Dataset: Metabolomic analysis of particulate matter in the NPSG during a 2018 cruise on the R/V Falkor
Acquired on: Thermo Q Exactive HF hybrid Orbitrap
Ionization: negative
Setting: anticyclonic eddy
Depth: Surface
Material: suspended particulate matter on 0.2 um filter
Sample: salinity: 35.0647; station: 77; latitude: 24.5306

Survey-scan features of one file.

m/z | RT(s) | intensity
60.983 | 372 | 1.1e6
61.001 | 375 | 1.0e6
107.035 | 379 | 2.3e6
132.056 | 379 | 1.6e6
91.029 | 379 | 1.3e6
145.050 | 379 | 1.1e6
131.035 | 379 | 8.9e5
105.045 | 379 | 8.4e5
100.984 | 380 | 1.6e6
60.983 | 381 | 1.1e6
100.984 | 384 | 1.6e6
116.927 | 386 | 1.1e6
60.983 | 391 | 1.1e6
61.001 | 400 | 1.1e6
91.029 | 400 | 1.1e6
60.983 | 402 | 1.1e6
83.024 | 404 | 2.5e6
107.035 | 404 | 2.4e6
132.056 | 404 | 1.4e6
145.051 | 404 | 1.0e6
61.001 | 412 | 1.1e6
60.983 | 414 | 9.0e5
116.927 | 414 | 1.4e6
61.001 | 418 | 8.9e5
78.918 | 423 | 1.9e6
74.993 | 425 | 3.4e6
122.967 | 425 | 3.0e6
100.984 | 425 | 2.4e6
140.965 | 425 | 2.0e6
180.958 | 425 | 1.6e6
60.983 | 429 | 1.1e6
107.035 | 430 | 2.1e6
61.115 | 435 | 8.1e5
178.843 | 437 | 1.7e6
83.024 | 439 | 2.2e6
65.013 | 443 | 8.2e5
107.035 | 446 | 1.6e6
91.029 | 446 | 1.0e6
145.051 | 446 | 1.0e6
260.741 | 446 | 1.0e6
262.739 | 446 | 2.8e6
60.983 | 448 | 1.2e6
266.735 | 448 | 1.0e6
80.916 | 449 | 8.5e7
78.918 | 450 | 7.2e7
142.916 | 450 | 7.1e6
83.024 | 451 | 2.5e6
107.035 | 451 | 1.4e6
91.029 | 451 | 1.0e6
132.056 | 451 | 9.9e5
61.996 | 451 | 8.4e5
60.008 | 455 | 1.8e6
180.841 | 456 | 1.6e6
140.918 | 457 | 7.0e6
303.681 | 457 | 1.3e6
301.683 | 457 | 1.1e6
74.993 | 459 | 2.9e6
61.001 | 459 | 1.1e6
180.826 | 468 | 1.8e6
91.029 | 468 | 9.5e5
182.824 | 470 | 3.5e6
184.822 | 471 | 1.8e6
107.035 | 477 | 1.8e6
134.894 | 477 | 1.7e6
132.056 | 477 | 1.5e6
220.786 | 483 | 1.2e6
218.789 | 484 | 1.5e6
94.924 | 487 | 2.5e6
174.839 | 489 | 3.4e6
172.841 | 489 | 2.2e6
131.889 | 496 | 1.5e6
92.959 | 500 | 1.1e6
129.892 | 502 | 2.0e6
61.987 | 515 | 1.5e6
61.987 | 520 | 1.8e6
160.841 | 525 | 6.8e6
110.925 | 525 | 4.7e6
155.910 | 525 | 1.6e6
132.867 | 525 | 1.2e6
114.919 | 525 | 1.0e6
92.927 | 544 | 1.4e7
94.924 | 544 | 9.6e6
96.921 | 544 | 1.5e6
144.869 | 555 | 1.4e6
140.975 | 556 | 1.3e6
70.945 | 557 | 5.3e6
72.942 | 557 | 4.5e6
146.866 | 557 | 1.4e6
142.972 | 557 | 1.3e6
74.939 | 557 | 8.7e5
144.869 | 557 | 1.4e6
87.971 | 557 | 1.3e6
155.910 | 558 | 1.1e6
157.907 | 558 | 8.1e5
195.976 | 559 | 9.2e5
61.987 | 560 | 1.4e7
130.888 | 573 | 5.9e7
128.891 | 573 | 5.2e7
134.883 | 573 | 4.2e6
111.926 | 574 | 8.1e5
114.919 | 575 | 1.2e6
110.925 | 578 | 6.0e6
96.969 | 579 | 9.1e6
98.966 | 579 | 3.7e6
224.812 | 579 | 2.8e6
222.815 | 579 | 1.4e6
228.806 | 579 | 1.0e6
92.959 | 581 | 2.6e6
132.867 | 583 | 9.6e5
205.071 | 586 | 1.3e6
124.006 | 588 | 1.5e6
90.970 | 588 | 9.6e5
92.959 | 590 | 1.8e6
75.993 | 591 | 8.7e5
61.987 | 591 | 5.2e6
267.072 | 598 | 1.4e6
145.061 | 598 | 8.2e5
83.024 | 600 | 2.0e6
107.035 | 600 | 1.6e6
91.029 | 600 | 8.8e5
353.150 | 603 | 1.6e6
132.056 | 612 | 1.0e6
83.024 | 612 | 1.2e6
90.970 | 622 | 1.1e6
94.979 | 628 | 4.5e6
60.983 | 628 | 9.0e5
61.987 | 638 | 3.9e6
140.965 | 638 | 1.6e6
90.970 | 638 | 1.4e6
76.990 | 638 | 1.3e6
100.984 | 638 | 1.0e6
61.987 | 644 | 2.5e6
75.993 | 648 | 1.2e6
146.045 | 651 | 8.9e5
60.983 | 652 | 9.5e5
83.024 | 653 | 2.4e6
145.051 | 653 | 8.7e5
68.013 | 653 | 8.3e5
82.029 | 653 | 8.2e5
107.035 | 654 | 1.7e6
91.029 | 654 | 9.1e5
353.150 | 657 | 1.9e6
248.973 | 658 | 2.4e7
132.983 | 658 | 2.4e6
61.987 | 664 | 2.3e6
60.983 | 664 | 9.0e5
61.987 | 672 | 2.0e6
61.001 | 672 | 8.3e5
90.970 | 679 | 1.3e6
83.024 | 681 | 1.2e6
60.983 | 684 | 8.7e5
61.001 | 687 | 8.9e5
74.993 | 689 | 8.0e6
60.983 | 689 | 1.0e6
121.043 | 691 | 2.0e6
117.018 | 691 | 1.1e6
90.970 | 698 | 1.3e6
147.029 | 700 | 1.2e6
60.983 | 708 | 1.1e6
62.996 | 722 | 6.0e6
61.001 | 722 | 1.1e6
107.035 | 727 | 8.4e5
60.983 | 731 | 1.1e6
83.024 | 738 | 1.2e6
61.000 | 739 | 1.1e6
107.035 | 739 | 8.8e5
60.983 | 741 | 9.9e5
61.001 | 746 | 9.4e5
107.035 | 755 | 2.7e6
83.024 | 755 | 2.5e6
132.056 | 755 | 1.7e6
91.029 | 755 | 1.4e6
145.051 | 755 | 1.3e6
132.983 | 758 | 1.9e6
90.970 | 758 | 1.7e6
61.001 | 759 | 1.0e6
60.983 | 761 | 9.5e5
75.993 | 764 | 1.0e6
60.983 | 768 | 9.6e5
118.941 | 772 | 3.7e6
171.991 | 772 | 1.1e6
60.992 | 773 | 6.0e8
96.714 | 774 | 1.1e6
145.051 | 774 | 8.4e5
96.714 | 779 | 2.0e6
96.941 | 780 | 2.8e6
196.931 | 782 | 4.6e6
317.861 | 782 | 1.1e6
98.955 | 783 | 9.1e7
330.842 | 783 | 5.1e6
332.838 | 783 | 9.4e5
97.029 | 783 | 8.1e5
292.895 | 784 | 3.0e6
96.942 | 784 | 2.9e6
97.205 | 784 | 2.2e6
318.857 | 784 | 1.2e6
81.952 | 784 | 9.4e5
194.927 | 785 | 2.9e8
196.923 | 785 | 2.6e7
97.958 | 785 | 1.6e7
79.956 | 785 | 1.0e7
107.944 | 785 | 1.7e6
414.828 | 785 | 1.1e6
642.821 | 785 | 9.9e5
96.959 | 786 | 2.0e9
314.865 | 786 | 4.7e7
195.926 | 786 | 5.0e6
176.916 | 786 | 3.0e6
532.769 | 789 | 2.3e6
534.766 | 789 | 1.2e6
316.861 | 790 | 1.1e7
412.832 | 790 | 3.1e6
96.908 | 790 | 2.0e6
97.009 | 790 | 1.6e6
505.856 | 790 | 1.0e6
510.799 | 790 | 1.1e6
625.794 | 790 | 9.4e5
118.941 | 795 | 7.1e6
434.814 | 795 | 4.5e6
61.987 | 795 | 2.5e6
98.966 | 795 | 1.2e6
436.811 | 795 | 1.2e6
174.937 | 795 | 1.1e6
96.714 | 800 | 1.6e6
83.024 | 800 | 1.4e6
62.996 | 804 | 5.2e6
107.035 | 805 | 2.4e6
176.997 | 805 | 2.1e6
132.056 | 805 | 1.2e6
232.874 | 807 | 9.7e5
216.909 | 809 | 3.8e7
118.941 | 809 | 1.2e7
216.897 | 809 | 8.0e6
336.859 | 809 | 6.1e6
218.905 | 809 | 3.2e6
314.876 | 809 | 1.6e6
436.810 | 809 | 1.4e6
336.847 | 809 | 1.3e6
95.951 | 809 | 1.1e6
83.024 | 810 | 1.5e6
145.051 | 810 | 8.4e5
217.897 | 811 | 1.1e6
218.894 | 815 | 1.5e6
60.983 | 815 | 1.1e6
60.008 | 817 | 1.4e6
61.001 | 818 | 1.1e6
74.993 | 820 | 2.8e6
138.937 | 820 | 1.4e6
152.917 | 820 | 1.1e6
136.939 | 821 | 9.8e6
137.940 | 826 | 1.4e6
60.983 | 829 | 1.1e6
60.967 | 829 | 8.3e5
90.970 | 838 | 1.5e6
145.051 | 839 | 8.2e5
132.983 | 842 | 9.7e5
60.983 | 852 | 9.9e5
132.983 | 860 | 1.4e6
60.983 | 862 | 1.0e6
132.983 | 863 | 1.3e6
60.983 | 880 | 1.0e6
132.983 | 889 | 1.6e6
107.035 | 895 | 2.0e6
132.056 | 895 | 1.2e6
91.029 | 895 | 1.1e6
60.983 | 895 | 1.1e6
132.983 | 897 | 1.5e6
94.979 | 898 | 1.9e6
61.001 | 905 | 9.8e5
61.001 | 916 | 8.5e5
118.941 | 919 | 4.9e6
100.984 | 919 | 2.0e6
140.965 | 919 | 2.0e6
176.932 | 919 | 8.6e5
107.035 | 924 | 1.5e6
145.051 | 924 | 8.8e5
60.983 | 931 | 1.0e6
68.013 | 948 | 8.2e5
82.029 | 948 | 8.2e5
116.927 | 949 | 1.2e6
60.983 | 951 | 1.1e6
60.983 | 966 | 1.0e6
94.979 | 978 | 1.7e6
60.983 | 980 | 1.1e6
94.979 | 985 | 1.6e6
132.983 | 989 | 1.7e6
83.024 | 990 | 2.4e6
92.024 | 990 | 9.4e5
68.013 | 990 | 9.3e5
65.013 | 990 | 8.8e5
60.983 | 1001 | 1.1e6
107.035 | 1010 | 3.1e6
61.001 | 1016 | 9.2e5
132.983 | 1017 | 1.8e6
83.024 | 1018 | 2.1e6
132.056 | 1018 | 1.7e6
91.029 | 1018 | 1.5e6
145.051 | 1018 | 1.3e6
148.051 | 1018 | 1.0e6
122.035 | 1018 | 9.3e5
65.013 | 1018 | 8.8e5
68.013 | 1018 | 8.6e5
121.051 | 1018 | 8.4e5
92.024 | 1018 | 8.3e5
136.051 | 1018 | 8.2e5
94.979 | 1021 | 1.7e6
76.990 | 1024 | 1.2e6
60.983 | 1027 | 1.0e6
83.024 | 1039 | 1.6e6
145.051 | 1039 | 9.6e5
65.013 | 1043 | 9.0e5
92.024 | 1043 | 8.4e5
94.979 | 1045 | 1.6e6
132.983 | 1047 | 1.9e6
60.983 | 1047 | 1.1e6
68.013 | 1053 | 9.5e5
60.983 | 1057 | 1.1e6
61.001 | 1062 | 1.1e6
94.979 | 1069 | 1.5e6
96.959 | 1077 | 1.9e6
61.001 | 1078 | 9.7e5
74.993 | 1081 | 7.5e6
75.993 | 1081 | 1.1e6
83.024 | 1083 | 3.7e6
107.035 | 1083 | 3.4e6
132.056 | 1083 | 2.1e6
91.029 | 1083 | 2.0e6
68.013 | 1083 | 1.7e6
65.013 | 1083 | 1.6e6
145.051 | 1083 | 1.5e6
92.024 | 1083 | 1.3e6
82.029 | 1083 | 1.3e6
136.051 | 1083 | 1.2e6
122.035 | 1083 | 1.1e6
148.051 | 1083 | 1.1e6
134.035 | 1083 | 9.7e5
163.062 | 1083 | 9.3e5
66.009 | 1083 | 9.0e5
65.997 | 1083 | 9.0e5
120.056 | 1083 | 8.6e5
121.051 | 1083 | 8.5e5
94.979 | 1085 | 1.4e6
107.035 | 1093 | 2.3e6
96.959 | 1099 | 1.2e6
60.983 | 1101 | 1.0e6
94.979 | 1104 | 1.4e6
94.979 | 1109 | 1.3e6
83.024 | 1110 | 3.4e6
68.013 | 1110 | 1.4e6
65.013 | 1110 | 1.0e6
82.029 | 1110 | 8.7e5
60.983 | 1114 | 1.0e6
62.996 | 1123 | 6.3e6
94.979 | 1123 | 1.4e6
68.013 | 1132 | 1.1e6
60.983 | 1132 | 1.0e6
82.029 | 1132 | 8.9e5
65.013 | 1134 | 9.6e5
90.970 | 1136 | 3.6e6
135.944 | 1144 | 8.7e5
122.966 | 1149 | 1.3e6
94.979 | 1151 | 1.4e6
156.942 | 1157 | 1.3e6
140.965 | 1158 | 3.1e6
60.983 | 1159 | 1.1e6
96.987 | 1160 | 1.6e6
180.957 | 1162 | 4.9e6
286.923 | 1164 | 1.6e6
246.930 | 1165 | 4.2e6
60.967 | 1165 | 8.6e5
352.894 | 1166 | 2.0e6
222.915 | 1166 | 1.2e6
60.983 | 1166 | 1.1e6
262.908 | 1168 | 8.7e5
65.013 | 1170 | 1.1e6
312.902 | 1172 | 2.5e6
378.874 | 1174 | 9.2e5
418.867 | 1175 | 2.0e6
250.920 | 1177 | 1.8e6
336.889 | 1179 | 2.8e6
107.035 | 1179 | 2.0e6
60.983 | 1179 | 1.1e6
92.024 | 1179 | 8.3e5
283.906 | 1181 | 1.6e6
61.017 | 1181 | 9.5e5
303.903 | 1182 | 2.7e6
60.967 | 1182 | 1.2e6
356.885 | 1184 | 3.1e6
442.851 | 1184 | 1.3e6
524.831 | 1184 | 1.2e6
409.868 | 1185 | 2.8e6
61.001 | 1185 | 1.2e6
389.871 | 1189 | 2.5e6
68.013 | 1189 | 1.5e6
65.013 | 1189 | 1.0e6
291.895 | 1194 | 8.1e5
107.035 | 1196 | 3.3e6
83.024 | 1196 | 2.5e6
132.056 | 1196 | 1.3e6
68.013 | 1196 | 1.2e6
